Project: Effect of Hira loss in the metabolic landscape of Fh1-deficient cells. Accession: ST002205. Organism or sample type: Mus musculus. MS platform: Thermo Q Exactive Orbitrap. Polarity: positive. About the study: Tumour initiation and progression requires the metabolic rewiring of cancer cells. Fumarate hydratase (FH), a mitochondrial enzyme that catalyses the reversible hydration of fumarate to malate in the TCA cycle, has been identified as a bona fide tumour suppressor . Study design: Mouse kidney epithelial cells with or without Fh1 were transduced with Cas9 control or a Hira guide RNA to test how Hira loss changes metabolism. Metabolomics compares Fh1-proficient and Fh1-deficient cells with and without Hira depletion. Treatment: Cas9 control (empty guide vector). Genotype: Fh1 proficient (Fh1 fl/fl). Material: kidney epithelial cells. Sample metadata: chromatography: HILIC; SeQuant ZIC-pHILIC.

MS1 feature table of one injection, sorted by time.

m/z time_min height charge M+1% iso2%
279.131 3.33 2.5e5 - - -
137.046 3.35 8.2e5 - - -
111.055 3.35 5.6e5 - - -
353.207 3.35 3.7e5 - - -
168.069 3.35 3.6e5 - - -
114.055 3.37 2.6e6 - - -
300.289 3.37 1.4e6 - - -
103.054 3.37 1.1e6 - - -
227.139 3.39 5.3e5 - - -
733.555 3.39 3.8e5 - - -
718.572 3.39 2.8e5 - - -
744.587 3.39 2.2e5 - - -
120.075 3.41 9.7e5 - - -
294.154 3.41 7.2e5 - - -
77.038 3.41 4.2e5 - - -
253.263 3.41 2.6e5 - - -
79.021 3.43 2.2e6 - - -
212.105 3.43 1.9e6 - - -
237.087 3.43 8.3e5 - - -
505.221 3.43 7.7e5 1 20 -
121.078 3.43 5.6e5 - - -
232.129 3.43 3.6e5 - - -
393.201 3.43 3.4e5 - - -
126.091 3.43 3.0e5 - - -
91.054 3.45 9.2e5 - - -
339.620 3.45 4.8e5 - - -
270.148 3.45 4.8e5 - - -
119.073 3.45 4.2e5 - - -
212.084 3.47 1.6e6 - - -
107.049 3.47 1.5e6 - - -
492.087 3.47 8.0e5 1 19 109
404.217 3.47 7.9e5 1 43 -
212.079 3.47 6.6e5 - - -
331.165 3.47 6.4e5 1 30 -
148.075 3.47 5.4e5 - - -
212.103 3.49 1.5e6 - - -
250.051 3.49 1.4e6 - - -
77.038 3.49 7.9e5 - - -
201.087 3.49 4.7e5 - - -
210.050 3.49 3.7e5 - - -
407.205 3.49 3.1e5 - - -
203.103 3.51 1.3e6 - - -
786.599 3.51 1.1e6 1 57 -
193.095 3.51 6.7e5 - - -
195.088 3.51 6.5e5 - - -
746.603 3.51 6.1e5 - - -
405.200 3.51 6.0e5 - - -
556.362 3.51 4.4e5 - - -
436.197 3.51 3.5e5 - - -
445.164 3.53 2.6e6 1 17 12
212.084 3.53 1.8e6 - - -
438.178 3.53 6.1e5 - - -
226.082 3.53 3.5e5 - - -
235.154 3.53 2.9e5 - - -
161.107 3.53 2.6e5 - - -
212.116 3.53 2.4e5 - - -
553.275 3.53 2.3e5 - - -
356.154 3.55 6.2e5 - - -
280.121 3.55 5.3e5 - - -
759.571 3.55 5.0e5 - - -
336.147 3.55 4.6e5 - - -
421.199 3.55 3.9e5 - - -
331.201 3.55 3.3e5 - - -
578.273 3.55 2.3e5 - - -
281.140 3.57 4.6e5 - - -
212.112 3.57 4.3e5 - - -
420.168 3.57 2.3e5 - - -
211.108 3.57 2.3e5 - - -
186.076 3.57 2.2e5 - - -
193.133 3.58 4.7e5 - - -
119.090 3.60 1.8e6 - - -
171.149 3.60 6.8e5 - - -
141.113 3.60 4.7e5 - - -
231.133 3.60 4.4e5 - - -
425.177 3.60 2.9e5 - - -
139.098 3.60 2.6e5 - - -
212.075 3.60 2.5e5 - - -
298.114 3.62 3.8e5 - - -
136.087 3.62 3.0e5 - - -
88.076 3.64 1.9e6 - - -
315.158 3.64 1.3e6 1 13 -
372.065 3.64 4.9e5 - - -
374.062 3.64 4.8e5 - - -
98.984 3.64 4.3e5 - - -
185.092 3.64 3.1e5 - - -
328.201 3.64 2.5e5 - - -
128.082 3.64 2.3e5 - - -
90.055 3.64 2.2e5 - - -
289.139 3.64 2.2e5 - - -
147.076 3.64 2.2e5 - - -
428.275 3.66 1.0e6 1 35 -
252.997 3.66 6.5e5 - - -
353.206 3.66 4.3e5 - - -
185.128 3.66 3.5e5 - - -
486.280 3.66 3.2e5 - - -
126.074 3.66 2.6e5 - - -
285.180 3.68 3.8e5 - - -
253.129 3.68 2.9e5 - - -
414.259 3.72 4.1e5 - - -
240.109 3.72 2.5e5 - - -
228.098 3.74 2.1e6 1 13 -
144.102 3.74 1.5e6 - - -
262.165 3.74 1.4e6 - - -
268.140 3.74 1.3e6 1 14 -
194.117 3.74 1.3e6 - - -
202.217 3.74 1.0e6 1 14 -
161.092 3.74 7.5e5 - - -
158.081 3.74 7.4e5 - - -
159.028 3.74 5.6e5 - - -
226.107 3.74 4.7e5 - - -
129.066 3.74 4.6e5 - - -
196.080 3.74 3.9e5 - - -
144.065 3.74 3.6e5 - - -
212.115 3.74 3.5e5 - - -
183.078 3.74 3.5e5 - - -
205.143 3.74 3.5e5 - - -
172.097 3.74 3.3e5 - - -
165.102 3.74 3.2e5 - - -
156.138 3.74 3.0e5 - - -
169.097 3.74 2.9e5 - - -
201.123 3.74 2.9e5 - - -
316.175 3.74 2.5e5 - - -
213.112 3.74 2.5e5 - - -
174.992 3.74 2.5e5 - - -
178.122 3.74 2.4e5 - - -
151.087 3.74 2.4e5 - - -
184.073 3.74 2.3e5 - - -
212.127 3.74 2.3e5 - - -
146.027 3.74 2.2e5 - - -
388.254 3.74 2.2e5 - - -
206.140 3.74 2.2e5 - - -
242.158 3.76 3.2e5 - - -
156.102 3.78 2.2e5 - - -
112.050 3.80 1.8e6 - - -
323.174 3.80 4.0e5 - - -
258.153 3.80 2.7e5 - - -
294.133 3.80 2.6e5 - - -
149.100 3.80 2.6e5 - - -
210.113 3.80 2.6e5 - - -
388.196 3.80 2.5e5 - - -
221.138 3.80 2.4e5 - - -
96.064 3.80 2.4e5 - - -
758.220 3.82 2.7e5 - - -
318.300 3.84 4.2e5 - - -
98.984 3.84 3.9e5 - - -
230.117 3.84 2.2e5 - - -
79.021 3.86 2.0e6 - - -
76.076 3.86 6.9e5 - - -
262.143 3.86 5.6e5 - - -
439.185 3.86 5.4e5 - - -
357.201 3.86 2.2e5 - - -
193.154 3.89 5.2e5 - - -
410.183 3.89 2.4e5 - - -
129.102 3.91 2.2e6 - - -
516.318 3.91 2.4e5 - - -
810.598 3.91 2.2e5 - - -
88.076 3.93 2.3e6 - - -
172.116 3.93 2.2e6 - - -
102.128 3.93 1.0e6 - - -
219.174 3.93 6.9e5 - - -
118.082 3.93 6.3e5 - - -
87.093 3.93 5.8e5 - - -
193.095 3.93 5.7e5 - - -
128.070 3.93 5.4e5 - - -
261.144 3.93 5.2e5 - - -
198.088 3.93 3.6e5 - - -
126.091 3.93 3.4e5 - - -
300.201 3.93 3.0e5 - - -
188.111 3.93 2.9e5 - - -
461.138 3.95 2.8e5 - - -
789.617 3.95 2.7e5 - - -
316.284 3.95 2.5e5 - - -
257.053 3.95 2.4e5 - - -
578.440 3.95 2.4e5 - - -
132.110 3.97 8.3e5 - - -
350.192 3.97 6.7e5 - - -
241.079 3.99 2.0e6 1 6 -
132.084 3.99 5.2e5 - - -
132.062 3.99 4.3e5 - - -
202.071 3.99 2.6e5 - - -
127.123 3.99 2.5e5 - - -
132.113 4.01 6.2e5 - - -
210.079 4.01 3.1e5 - - -
452.167 4.01 2.9e5 - - -
240.142 4.01 2.8e5 - - -
171.076 4.03 1.5e6 - - -
131.053 4.03 5.7e5 - - -
475.243 4.03 3.6e5 - - -
184.060 4.03 3.1e5 - - -
321.201 4.03 2.7e5 - - -
136.021 4.05 5.9e5 - - -
344.034 4.05 4.2e5 - - -
444.222 4.05 2.2e5 - - -
209.092 4.07 1.1e6 - - -
191.102 4.07 3.1e5 - - -
192.066 4.07 2.2e5 - - -
84.044 4.09 3.9e5 - - -
299.160 4.09 2.2e5 - - -
162.076 4.11 2.6e6 1 10 -
288.144 4.11 3.9e5 - - -
